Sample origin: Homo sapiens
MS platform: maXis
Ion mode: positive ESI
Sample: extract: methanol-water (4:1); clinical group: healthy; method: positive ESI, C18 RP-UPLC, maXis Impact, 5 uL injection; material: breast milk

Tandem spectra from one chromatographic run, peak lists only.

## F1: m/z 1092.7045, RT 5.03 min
110.0698 ... 126; 183.1505 ... 354; 197.1292 ... 198; 198.1237 ... 141; 211.1438 ... 419; 217.1328 ... 165; 226.1184 ... 999; 323.1736 ... 181; 327.1701 ... 118; 354.1739 ... 163; 436.2563 ... 161; 453.2425 ... 142; 470.2365 ... 127; 511.2834 ... 190; 566.3329 ... 113; 598.2997 ... 138; 624.3711 ... 184; 697.3684 ... 120

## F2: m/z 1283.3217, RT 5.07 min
129.1010 ... 152; 169.1331 ... 152; 183.1492 ... 524; 211.1431 ... 525; 226.1196 ... 999; 227.1198 ... 165; 323.1718 ... 354; 327.1644 ... 172; 388.1631 ... 149; 410.2448 ... 152; 436.2536 ... 473; 470.2353 ... 187; 598.2991 ... 261; 624.3691 ... 165; 640.3733 ... 200; 697.3763 ... 164; 862.4762 ... 170; 1059.6182 ... 182

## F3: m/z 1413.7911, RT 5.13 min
136.0759 ... 143; 211.1476 ... 158; 226.1187 ... 999; 309.1768 ... 256; 323.1701 ... 255; 327.1594 ... 156; 341.1810 ... 719; 354.1730 ... 167; 410.2437 ... 176; 436.2557 ... 276; 511.2888 ... 151; 533.3058 ... 164; 552.3107 ... 145; 624.3732 ... 158; 905.4832 ... 146; 1245.6569 ... 164; 1407.7228 ... 166; 1408.4221 ... 153

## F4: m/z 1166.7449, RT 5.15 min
115.0864 ... 127; 183.1491 ... 371; 198.1227 ... 244; 211.1438 ... 272; 226.1183 ... 999; 226.1520 ... 154; 257.1237 ... 194; 309.1529 ... 135; 323.1719 ... 296; 327.1651 ... 159; 436.2529 ... 416; 470.2421 ... 152; 511.2900 ... 150; 598.3015 ... 220; 624.3729 ... 209; 640.3772 ... 144; 1059.6195 ... 148; 1143.6443 ... 148

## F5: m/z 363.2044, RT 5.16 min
105.0431 ... 48; 106.0469 ... 37; 124.9920 ... 41; 161.0213 ... 40; 170.9874 ... 36; 183.0665 ... 78; 188.9780 ... 47; 198.0449 ... 55; 201.0811 ... 102; 210.0519 ... 32; 219.0898 ... 223; 235.0510 ... 51; 236.9326 ... 38; 237.1008 ... 999; 238.1042 ... 70; 239.1001 ... 33; 241.0912 ... 32; 255.1155 ... 90

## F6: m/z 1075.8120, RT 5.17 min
169.1332 ... 114; 183.1505 ... 333; 198.1217 ... 117; 211.1454 ... 276; 226.1196 ... 999; 226.1565 ... 170; 309.1543 ... 107; 323.1721 ... 151; 327.1659 ... 141; 354.1766 ... 224; 436.2542 ... 250; 453.2456 ... 106; 507.2296 ... 135; 511.2892 ... 138; 598.2962 ... 107; 624.3769 ... 158; 640.3787 ... 158; 946.5296 ... 132

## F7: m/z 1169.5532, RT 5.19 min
183.1487 ... 353; 198.1238 ... 248; 211.1440 ... 362; 226.1185 ... 999; 226.1555 ... 187; 327.1667 ... 263; 354.1733 ... 239; 436.2545 ... 358; 453.2423 ... 158; 470.2387 ... 209; 507.2233 ... 172; 511.2909 ... 170; 598.2960 ... 287; 697.3728 ... 165; 784.9466 ... 158; 1059.6177 ... 192; 1143.6469 ... 246; 1144.6493 ... 157

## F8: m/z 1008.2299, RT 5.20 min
136.0757 ... 225; 169.1303 ... 171; 183.1484 ... 721; 197.1275 ... 254; 211.1421 ... 407; 226.1190 ... 999; 226.1552 ... 203; 245.1280 ... 217; 268.1647 ... 196; 323.1733 ... 365; 327.1679 ... 210; 354.1761 ... 214; 410.2419 ... 245; 436.2537 ... 236; 453.2466 ... 217; 511.2813 ... 199; 578.3235 ... 201; 598.3013 ... 243

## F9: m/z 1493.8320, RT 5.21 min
183.1487 ... 270; 211.1424 ... 243; 226.1184 ... 999; 268.1291 ... 496; 286.1375 ... 344; 323.1715 ... 259; 327.1724 ... 252; 339.2036 ... 255; 371.2285 ... 201; 381.2141 ... 294; 382.2145 ... 241; 399.2239 ... 483; 436.2531 ... 773; 437.2531 ... 222; 511.2830 ... 252; 598.3066 ... 254; 624.3707 ... 214; 1143.6422 ... 214

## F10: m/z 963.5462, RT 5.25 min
129.1009 ... 239; 136.0755 ... 141; 183.1484 ... 273; 211.1417 ... 326; 217.1318 ... 285; 226.1196 ... 999; 227.1225 ... 143; 245.1299 ... 171; 268.1671 ... 175; 282.1807 ... 144; 340.1831 ... 184; 436.2512 ... 237; 440.2576 ... 160; 453.2437 ... 159; 470.2474 ... 138; 511.2874 ... 180; 598.3162 ... 216; 677.3962 ... 137

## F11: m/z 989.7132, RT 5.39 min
183.1495 ... 443; 211.1461 ... 421; 226.1192 ... 999; 243.1473 ... 210; 252.1136 ... 325; 282.1795 ... 200; 323.1674 ... 347; 327.1671 ... 206; 340.1639 ... 207; 354.1759 ... 364; 388.1660 ... 203; 436.2571 ... 239; 507.2164 ... 216; 511.2927 ... 278; 598.2955 ... 205; 624.3691 ... 325; 640.3790 ... 241; 955.5339 ... 233

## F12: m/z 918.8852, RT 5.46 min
169.1332 ... 240; 183.1501 ... 430; 198.1245 ... 279; 211.1439 ... 560; 212.1452 ... 189; 217.1346 ... 225; 226.1189 ... 999; 323.1685 ... 218; 339.2060 ... 189; 354.1759 ... 333; 396.2188 ... 178; 436.2570 ... 198; 453.2448 ... 250; 484.2567 ... 185; 511.2910 ... 215; 604.3357 ... 222; 624.3697 ... 235; 625.3795 ... 252

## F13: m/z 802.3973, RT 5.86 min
134.0587 ... 41; 142.0251 ... 41; 152.0708 ... 91; 196.9425 ... 44; 220.0333 ... 142; 250.0466 ... 80; 337.2732 ... 999; 338.2795 ... 147; 373.0207 ... 41; 437.1971 ... 59; 471.1756 ... 49; 547.5319 ... 51; 556.3038 ... 68; 576.0363 ... 45; 636.6995 ... 46; 656.8787 ... 41; 713.0917 ... 41; 735.0471 ... 45

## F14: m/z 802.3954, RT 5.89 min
102.0526 ... 74; 110.0739 ... 87; 116.9238 ... 72; 130.0682 ... 78; 220.0379 ... 266; 250.0498 ... 66; 268.0633 ... 100; 291.9914 ... 60; 337.2732 ... 999; 338.2757 ... 222; 437.1907 ... 112; 502.2693 ... 66; 556.3040 ... 97; 557.2979 ... 110; 571.0121 ... 63; 586.3105 ... 61; 652.8821 ... 59; 725.0005 ... 78

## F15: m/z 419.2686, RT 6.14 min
84.9732 ... 31; 133.0653 ... 34; 133.0984 ... 36; 169.0133 ... 31; 211.0985 ... 62; 228.9084 ... 31; 229.1091 ... 118; 237.0265 ... 33; 247.1223 ... 530; 259.0176 ... 32; 263.0975 ... 39; 265.1312 ... 999; 266.1414 ... 104; 275.0613 ... 46; 283.1418 ... 145; 366.0909 ... 31; 383.2506 ... 36; 401.2587 ... 48

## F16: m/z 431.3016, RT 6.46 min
112.0285 ... 189; 131.0009 ... 434; 149.0117 ... 356; 167.0224 ... 528; 183.1734 ... 118; 185.0299 ... 105; 203.1108 ... 370; 223.0487 ... 999; 257.1410 ... 222; 257.2107 ... 147; 275.1524 ... 762; 276.1569 ... 176; 293.1639 ... 435; 294.1929 ... 293; 294.6964 ... 174; 331.1790 ... 635; 349.1898 ... 726; 350.1904 ... 168

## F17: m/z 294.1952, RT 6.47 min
95.0859 ... 38; 98.9738 ... 44; 112.9877 ... 106; 126.0071 ... 41; 131.0031 ... 367; 149.0117 ... 280; 153.0053 ... 71; 167.0214 ... 445; 171.0207 ... 66; 185.0316 ... 126; 223.0511 ... 185; 224.0517 ... 42; 239.1343 ... 98; 240.1330 ... 64; 257.1418 ... 292; 275.1521 ... 999; 276.1559 ... 192; 277.1511 ... 58

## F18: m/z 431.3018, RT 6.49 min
112.0270 ... 172; 121.0324 ... 188; 131.0024 ... 295; 149.0125 ... 311; 167.0250 ... 329; 183.1774 ... 115; 203.1123 ... 328; 223.0484 ... 683; 239.1299 ... 165; 257.1419 ... 411; 275.1533 ... 999; 293.1602 ... 391; 294.1931 ... 456; 294.6920 ... 202; 313.1670 ... 118; 331.1777 ... 615; 332.1846 ... 156; 349.1885 ... 753

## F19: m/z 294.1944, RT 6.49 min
97.0219 ... 59; 98.9752 ... 59; 100.9907 ... 293; 112.0278 ... 117; 131.0016 ... 441; 147.0473 ... 69; 149.0111 ... 649; 167.0237 ... 418; 168.0180 ... 63; 171.0112 ... 60; 215.1449 ... 79; 223.0482 ... 293; 238.1391 ... 77; 239.1263 ... 165; 257.1439 ... 430; 275.1531 ... 999; 276.1578 ... 106; 277.1555 ... 76

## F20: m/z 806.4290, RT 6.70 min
152.0722 ... 147; 170.0783 ... 150; 184.0697 ... 93; 188.0930 ... 145; 276.0597 ... 89; 294.0758 ... 118; 341.3057 ... 831; 342.3120 ... 377; 350.1414 ... 82; 384.6660 ... 84; 497.0826 ... 88; 542.3177 ... 135; 560.3344 ... 999; 561.0543 ... 90; 561.3307 ... 131; 590.3630 ... 82; 771.4130 ... 82; 806.4205 ... 100

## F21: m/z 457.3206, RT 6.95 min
239.1310 ... 99; 240.1341 ... 23; 257.1424 ... 170; 258.1485 ... 25; 275.1527 ... 999; 276.1557 ... 130; 277.1861 ... 47; 293.1635 ... 443; 294.1637 ... 48; 311.1737 ... 64

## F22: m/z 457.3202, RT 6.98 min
239.1316 ... 168; 257.1418 ... 240; 258.1442 ... 27; 275.1532 ... 999; 276.1555 ... 156; 277.1560 ... 27; 277.1883 ... 70; 293.1635 ... 465; 294.1660 ... 48; 311.1726 ... 61

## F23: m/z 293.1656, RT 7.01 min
136.9319 ... 31; 137.0666 ... 29; 142.0475 ... 26; 147.0090 ... 37; 150.9755 ... 41; 201.1130 ... 28; 231.0461 ... 38; 232.1173 ... 31; 239.1294 ... 337; 257.1427 ... 185; 258.1437 ... 47; 275.1525 ... 999; 276.1531 ... 144; 277.1578 ... 32; 286.8087 ... 42; 293.1621 ... 460

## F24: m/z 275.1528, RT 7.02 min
91.0541 ... 17; 97.1025 ... 28; 119.0833 ... 26; 125.0664 ... 22; 146.9952 ... 35; 157.0220 ... 20; 157.0524 ... 22; 166.9818 ... 18; 179.0155 ... 20; 202.0710 ... 18; 211.0155 ... 17; 216.1793 ... 22; 239.1337 ... 182; 240.1338 ... 34; 243.1275 ... 18; 257.1425 ... 346; 258.1483 ... 39; 275.1521 ... 999

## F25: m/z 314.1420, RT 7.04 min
80.0604 ... 65; 95.0853 ... 61; 105.0299 ... 91; 149.0579 ... 210; 153.9999 ... 60; 170.9742 ... 66; 173.0679 ... 53; 189.8652 ... 66; 210.0151 ... 64; 239.1305 ... 231; 255.0997 ... 77; 257.1428 ... 102; 258.1490 ... 54; 271.0892 ... 92; 275.1515 ... 999; 276.1596 ... 76; 277.1565 ... 69; 293.1622 ... 520

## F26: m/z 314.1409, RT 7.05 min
98.9871 ... 53; 105.0333 ... 321; 132.1029 ... 56; 133.1004 ... 58; 149.0588 ... 92; 150.0658 ... 99; 151.0226 ... 74; 165.1308 ... 56; 176.1264 ... 63; 239.1314 ... 212; 251.0863 ... 62; 257.1436 ... 192; 258.1485 ... 117; 275.1530 ... 999; 291.1290 ... 58; 292.1294 ... 55; 293.1617 ... 526; 294.1658 ... 183

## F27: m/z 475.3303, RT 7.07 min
205.0169 ... 46; 216.9829 ... 62; 230.9323 ... 52; 231.0028 ... 56; 239.1348 ... 165; 257.1405 ... 289; 258.1430 ... 97; 275.1541 ... 999; 276.1537 ... 86; 293.1606 ... 472; 294.1644 ... 177; 311.1721 ... 63; 329.1467 ... 51; 341.1933 ... 49; 415.8468 ... 45; 417.1815 ... 47; 467.1553 ... 45; 473.1975 ... 81

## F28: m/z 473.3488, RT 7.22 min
112.0278 ... 225; 131.0020 ... 164; 149.0117 ... 347; 167.0244 ... 426; 217.1282 ... 515; 223.0492 ... 982; 224.0509 ... 71; 267.1659 ... 242; 285.1723 ... 324; 285.2406 ... 163; 303.1845 ... 999; 304.1832 ... 112; 321.1962 ... 212; 322.2254 ... 598; 322.7289 ... 309; 359.2101 ... 712; 360.2113 ... 89; 377.2209 ... 512

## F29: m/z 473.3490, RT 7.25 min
112.0274 ... 207; 130.9998 ... 221; 149.0105 ... 294; 167.0230 ... 335; 217.1258 ... 637; 223.0493 ... 839; 267.1651 ... 240; 285.1711 ... 380; 285.2460 ... 133; 303.1833 ... 999; 304.1848 ... 157; 321.1959 ... 307; 322.2247 ... 542; 322.7297 ... 110; 323.2251 ... 134; 359.2100 ... 772; 377.2217 ... 400; 473.3429 ... 176

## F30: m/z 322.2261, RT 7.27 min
91.0561 ... 44; 112.0259 ... 72; 131.0024 ... 310; 132.0029 ... 52; 149.0111 ... 128; 167.0208 ... 273; 207.0784 ... 45; 212.2137 ... 40; 223.0484 ... 230; 230.2191 ... 44; 249.0544 ... 43; 267.1610 ... 159; 267.2309 ... 41; 268.1617 ... 42; 269.1724 ... 41; 285.1731 ... 208; 303.1822 ... 999; 304.1900 ... 114

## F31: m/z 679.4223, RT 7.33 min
184.0730 ... 72; 267.1612 ... 157; 285.1713 ... 200; 303.1840 ... 999; 304.1916 ... 117; 321.1967 ... 173; 341.2008 ... 223; 341.6995 ... 51; 351.2498 ... 60; 359.2100 ... 430; 360.2187 ... 61; 375.2534 ... 219; 377.1735 ... 46; 377.2259 ... 67; 396.1941 ... 46; 551.4016 ... 149; 569.4103 ... 161; 570.4269 ... 56

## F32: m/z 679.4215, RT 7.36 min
90.9775 ... 82; 184.0746 ... 145; 285.1720 ... 267; 286.1755 ... 77; 303.1833 ... 999; 304.1898 ... 129; 315.1684 ... 86; 321.1955 ... 175; 333.1707 ... 208; 341.1967 ... 182; 359.2085 ... 445; 360.2187 ... 95; 375.2447 ... 243; 376.2491 ... 75; 377.2201 ... 128; 399.7130 ... 79; 527.8877 ... 83; 569.4043 ... 128

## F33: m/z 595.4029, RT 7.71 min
301.2014 ... 27; 317.1794 ... 709; 318.1812 ... 122; 335.1900 ... 999; 336.1947 ... 200; 337.1921 ... 22

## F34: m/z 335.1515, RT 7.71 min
130.9982 ... 375; 140.9839 ... 320; 142.9792 ... 422; 142.9992 ... 271; 149.0123 ... 284; 157.0163 ... 341; 158.9945 ... 254; 164.9977 ... 251; 167.0009 ... 281; 168.9906 ... 301; 170.9986 ... 292; 174.9891 ... 550; 189.0055 ... 565; 191.0054 ... 397; 223.0230 ... 247; 317.1791 ... 999; 318.1870 ... 291; 333.1536 ... 263

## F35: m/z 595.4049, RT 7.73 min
301.2046 ... 29; 317.1802 ... 663; 318.1819 ... 120; 319.2098 ... 24; 335.1889 ... 999; 336.1916 ... 202; 353.2023 ... 31

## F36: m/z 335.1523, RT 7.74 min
128.9871 ... 111; 131.0010 ... 178; 140.9869 ... 207; 142.9980 ... 106; 153.9968 ... 154; 157.0164 ... 234; 163.0057 ... 104; 165.0021 ... 149; 167.0062 ... 135; 171.0000 ... 108; 174.9899 ... 226; 183.0309 ... 111; 189.0019 ... 116; 209.0090 ... 111; 281.0919 ... 123; 317.1784 ... 999; 318.1829 ... 190; 333.1563 ... 192

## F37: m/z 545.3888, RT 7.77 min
139.0590 ... 25; 153.0386 ... 23; 163.0132 ... 22; 287.1464 ... 27; 289.9248 ... 22; 301.2066 ... 37; 302.2029 ... 28; 317.1795 ... 949; 318.1811 ... 159; 325.2009 ... 23; 335.1889 ... 999; 335.2671 ... 26; 336.1554 ... 32; 336.1927 ... 316; 337.2027 ... 27; 358.1990 ... 22; 362.1415 ... 22; 368.8401 ... 29

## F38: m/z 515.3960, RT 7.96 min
112.0284 ... 350; 131.0009 ... 150; 149.0135 ... 286; 167.0230 ... 250; 223.0487 ... 999; 231.1429 ... 480; 295.1938 ... 353; 296.1964 ... 127; 313.2068 ... 515; 313.2733 ... 196; 331.2142 ... 892; 332.2181 ... 190; 349.2290 ... 172; 350.2577 ... 897; 350.7603 ... 165; 387.2415 ... 701; 388.2439 ... 115; 405.2556 ... 354

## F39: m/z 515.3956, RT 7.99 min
112.0269 ... 71; 131.0025 ... 87; 149.0125 ... 84; 167.0261 ... 184; 223.0497 ... 999; 231.1419 ... 579; 295.1915 ... 288; 313.2061 ... 335; 313.2757 ... 88; 331.2151 ... 686; 332.2165 ... 126; 349.2289 ... 152; 350.2572 ... 477; 350.7574 ... 275; 369.2357 ... 59; 387.2416 ... 399; 405.2532 ... 195; 406.2516 ... 124

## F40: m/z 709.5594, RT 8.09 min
353.2671 ... 436; 354.2708 ... 83; 379.2823 ... 999; 380.2855 ... 230; 381.2929 ... 25

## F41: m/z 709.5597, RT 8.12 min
353.2659 ... 396; 354.2716 ... 70; 379.2821 ... 999; 380.2854 ... 206; 381.2892 ... 28

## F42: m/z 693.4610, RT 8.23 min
182.9990 ... 174; 184.0761 ... 252; 189.0092 ... 213; 203.0181 ... 104; 228.9992 ... 104; 235.0279 ... 99; 241.0496 ... 100; 253.0822 ... 147; 265.0742 ... 96; 335.1545 ... 251; 337.1049 ... 210; 337.1685 ... 999; 337.2088 ... 189; 338.1934 ... 100; 339.1687 ... 308; 353.1787 ... 146; 355.1930 ... 214; 379.2776 ... 156

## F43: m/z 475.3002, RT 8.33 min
124.0940 ... 61; 150.0637 ... 49; 181.8646 ... 56; 183.9522 ... 50; 219.8747 ... 52; 228.0060 ... 65; 251.0462 ... 758; 252.0468 ... 93; 253.0460 ... 73; 258.9924 ... 50; 260.0513 ... 47; 307.1112 ... 999; 308.1185 ... 122; 325.1181 ... 82; 337.1004 ... 103; 363.1748 ... 434; 364.1765 ... 224; 381.1857 ... 72

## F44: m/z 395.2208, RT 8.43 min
116.9815 ... 146; 145.0167 ... 165; 148.9620 ... 119; 149.0092 ... 166; 158.9969 ... 253; 163.0242 ... 162; 167.0346 ... 247; 170.9932 ... 488; 173.0118 ... 284; 174.9900 ... 973; 176.9879 ... 292; 177.0054 ... 307; 185.0145 ... 182; 187.0244 ... 131; 189.0062 ... 999; 191.0078 ... 206; 199.0270 ... 224; 203.0200 ... 230

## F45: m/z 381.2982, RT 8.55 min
131.0003 ... 259; 140.9836 ... 164; 153.0211 ... 177; 157.0163 ... 219; 161.0119 ... 265; 170.9936 ... 487; 171.0317 ... 167; 174.9901 ... 628; 176.9857 ... 221; 181.0525 ... 291; 185.0111 ... 817; 187.0057 ... 355; 189.0061 ... 999; 191.0026 ... 269; 199.0270 ... 420; 203.0206 ... 449; 205.0187 ... 196; 217.0385 ... 189

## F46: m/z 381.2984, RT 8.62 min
131.0004 ... 619; 140.9859 ... 311; 149.0097 ... 330; 153.0216 ... 245; 157.0166 ... 322; 167.0383 ... 384; 170.9951 ... 616; 171.0334 ... 270; 174.9887 ... 898; 176.9872 ... 338; 181.0511 ... 481; 185.0102 ... 935; 189.0057 ... 845; 191.0020 ... 445; 195.0689 ... 275; 199.0268 ... 736; 203.0228 ... 603; 381.2989 ... 999

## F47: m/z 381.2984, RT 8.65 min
131.0008 ... 320; 140.9840 ... 236; 144.9952 ... 242; 153.0195 ... 296; 157.0183 ... 400; 161.0112 ... 287; 167.0362 ... 289; 170.9962 ... 478; 171.0320 ... 308; 174.9902 ... 494; 176.9861 ... 304; 185.0110 ... 978; 187.0053 ... 258; 189.0042 ... 999; 191.0023 ... 549; 199.0266 ... 453; 203.0229 ... 469; 381.2957 ... 720

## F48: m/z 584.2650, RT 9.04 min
184.0707 ... 24; 211.0829 ... 32; 213.1027 ... 37; 225.1038 ... 28; 226.1118 ... 23; 227.1193 ... 80; 240.1277 ... 36; 269.1056 ... 43; 271.1494 ... 41; 286.1309 ... 287; 287.1362 ... 45; 297.1289 ... 36; 299.1414 ... 999; 300.1434 ... 271; 301.1497 ... 24; 511.2358 ... 35; 569.2354 ... 40; 582.3756 ... 28

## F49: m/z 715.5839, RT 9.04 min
184.9923 ... 75; 211.0257 ... 64; 248.2391 ... 66; 337.2847 ... 102; 411.3474 ... 280; 412.3516 ... 71; 433.3282 ... 122; 453.9467 ... 61; 516.4327 ... 73; 521.4622 ... 91; 575.5031 ... 268; 575.5635 ... 76; 576.5133 ... 127; 577.5173 ... 999; 578.5401 ... 135; 600.5046 ... 80; 713.5634 ... 486; 715.5853 ... 900

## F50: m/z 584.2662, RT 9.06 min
213.1049 ... 37; 227.1170 ... 28; 269.1524 ... 20; 271.1102 ... 21; 271.1424 ... 29; 286.1333 ... 186; 287.1373 ... 49; 299.1408 ... 999; 300.1454 ... 131; 301.1508 ... 25; 332.1787 ... 22; 462.2005 ... 34; 584.2622 ... 25

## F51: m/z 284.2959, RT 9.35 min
100.9572 ... 110; 102.0914 ... 90; 115.9642 ... 176; 135.0802 ... 84; 149.1312 ... 75; 192.8743 ... 131; 213.0966 ... 96; 215.8873 ... 133; 216.9879 ... 72; 228.8927 ... 158; 230.8964 ... 97; 233.9025 ... 110; 238.8748 ... 75; 246.9025 ... 175; 261.8968 ... 81; 266.2833 ... 230; 267.2878 ... 139; 284.2971 ... 999

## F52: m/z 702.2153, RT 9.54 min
167.0541 ... 142; 184.0736 ... 999; 223.0646 ... 373; 225.0432 ... 140; 281.0510 ... 129; 285.0121 ... 196; 299.0653 ... 334; 339.2945 ... 231; 341.0178 ... 130; 355.0703 ... 755; 356.0745 ... 328; 357.0645 ... 146; 359.0292 ... 519; 360.0291 ... 117; 361.0235 ... 102; 371.1044 ... 158; 373.0762 ... 118; 429.0877 ... 228

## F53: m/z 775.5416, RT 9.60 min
117.0903 ... 378; 175.1312 ... 98; 184.0739 ... 999; 233.1726 ... 140; 291.2193 ... 136; 307.3039 ... 93; 331.2096 ... 116; 385.2764 ... 104; 387.2975 ... 193; 389.2504 ... 300; 390.2766 ... 175; 429.2837 ... 100; 505.3358 ... 254; 561.3659 ... 205; 563.3795 ... 131; 621.4115 ... 189; 631.5679 ... 192; 632.5703 ... 190

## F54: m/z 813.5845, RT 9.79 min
97.0667 ... 81; 99.0799 ... 79; 157.1219 ... 73; 175.1326 ... 95; 184.0742 ... 999; 185.0755 ... 105; 239.2396 ... 72; 313.1978 ... 73; 331.2113 ... 103; 371.2381 ... 92; 447.2961 ... 94; 505.3321 ... 68; 563.3678 ... 109; 621.4116 ... 73; 621.4471 ... 115; 737.5042 ... 70; 795.5341 ... 87; 796.5582 ... 101

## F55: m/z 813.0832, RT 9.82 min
117.0906 ... 193; 157.1228 ... 122; 175.1303 ... 110; 184.0735 ... 999; 185.0773 ... 91; 215.1426 ... 170; 233.1796 ... 100; 331.2103 ... 95; 389.2540 ... 252; 429.2839 ... 137; 479.3710 ... 118; 506.3399 ... 112; 563.3758 ... 133; 621.4207 ... 163; 679.4613 ... 194; 680.4658 ... 83; 737.5221 ... 93; 795.5439 ... 152

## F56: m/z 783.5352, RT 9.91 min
87.0455 ... 88; 117.0926 ... 55; 157.1217 ... 35; 175.1331 ... 26; 184.0745 ... 999; 203.1311 ... 44; 319.2054 ... 23; 359.2061 ... 34; 417.2442 ... 61; 470.3275 ... 23; 473.2756 ... 24; 475.2887 ... 38; 533.3331 ... 38; 534.3391 ... 43; 591.3738 ... 55; 649.4276 ... 43; 708.4498 ... 58; 765.4952 ... 28

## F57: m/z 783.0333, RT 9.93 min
117.0907 ... 57; 145.0826 ... 39; 175.1368 ... 52; 184.0740 ... 999; 185.0755 ... 45; 203.1301 ... 40; 233.1755 ... 47; 261.1757 ... 38; 359.2082 ... 57; 399.2375 ... 71; 417.2426 ... 82; 475.2920 ... 102; 476.2923 ... 62; 533.3297 ... 109; 591.3690 ... 45; 601.5175 ... 38; 649.4141 ... 50; 707.4550 ... 50

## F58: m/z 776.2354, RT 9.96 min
167.0584 ... 139; 223.0675 ... 336; 225.0453 ... 292; 281.0512 ... 133; 285.0106 ... 134; 299.0628 ... 747; 300.0648 ... 204; 341.0201 ... 130; 355.0718 ... 999; 356.0707 ... 392; 357.0667 ... 247; 359.0296 ... 573; 360.0276 ... 132; 371.1022 ... 254; 372.1032 ... 152; 373.0826 ... 124; 429.0902 ... 231; 445.1202 ... 155

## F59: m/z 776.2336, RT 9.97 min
223.0651 ... 414; 225.0436 ... 157; 281.0522 ... 148; 285.0109 ... 250; 297.0831 ... 150; 299.0627 ... 523; 301.0648 ... 109; 303.0212 ... 172; 341.0193 ... 112; 355.0716 ... 999; 356.0739 ... 222; 359.0309 ... 423; 360.0305 ... 114; 361.0270 ... 188; 371.1017 ... 220; 373.0773 ... 207; 415.0359 ... 102; 429.0911 ... 266

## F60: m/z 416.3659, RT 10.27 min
122.0729 ... 32; 123.0814 ... 46; 135.0783 ... 20; 137.0614 ... 25; 150.0683 ... 280; 151.0760 ... 999; 152.0793 ... 151; 159.0767 ... 21; 165.0892 ... 23; 173.0981 ... 29; 177.0923 ... 70; 187.1112 ... 23; 191.1067 ... 293; 192.1119 ... 48; 373.3077 ... 28; 416.3660 ... 204

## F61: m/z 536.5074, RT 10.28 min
105.0688 ... 39; 157.0976 ... 64; 194.0066 ... 41; 197.0707 ... 44; 236.2372 ... 78; 250.2556 ... 110; 251.0510 ... 45; 262.2535 ... 999; 263.2583 ... 81; 264.2514 ... 69; 269.0761 ... 39; 280.2608 ... 160; 281.2665 ... 35; 282.2803 ... 350; 299.3369 ... 42; 307.1060 ... 62; 308.1346 ... 36; 363.1706 ... 80

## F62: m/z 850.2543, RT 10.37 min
223.0647 ... 315; 267.0010 ... 140; 281.0487 ... 187; 285.0100 ... 208; 299.0616 ... 521; 341.0218 ... 130; 355.0706 ... 999; 356.0711 ... 306; 357.0703 ... 215; 359.0320 ... 498; 360.0362 ... 208; 361.0225 ... 140; 371.1039 ... 302; 372.1048 ... 111; 373.0928 ... 175; 429.0889 ... 282; 445.1224 ... 182; 446.1222 ... 133

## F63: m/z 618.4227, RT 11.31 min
109.1028 ... 397; 191.0063 ... 426; 199.0420 ... 393; 205.0196 ... 443; 221.0811 ... 360; 245.9549 ... 380; 249.1375 ... 489; 257.0304 ... 602; 266.2917 ... 527; 327.1722 ... 501; 335.2595 ... 535; 371.9647 ... 472; 393.9602 ... 995; 415.9669 ... 493; 469.2527 ... 372; 477.9920 ... 727; 540.0085 ... 999; 618.4175 ... 635

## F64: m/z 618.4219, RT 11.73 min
165.0926 ... 226; 211.0044 ... 205; 245.9361 ... 229; 291.2357 ... 208; 415.9691 ... 464; 477.9896 ... 256; 540.0137 ... 999; 615.4453 ... 242

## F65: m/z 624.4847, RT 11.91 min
169.0227 ... 45; 170.9932 ... 55; 186.9599 ... 47; 199.0051 ... 39; 215.0324 ... 48; 241.0951 ... 50; 255.0588 ... 46; 299.0622 ... 61; 331.1729 ... 39; 331.9680 ... 53; 352.0366 ... 39; 477.9751 ... 82; 540.0155 ... 103; 541.0006 ... 52; 558.0054 ... 48; 577.5148 ... 48; 622.0280 ... 999; 622.1853 ... 52
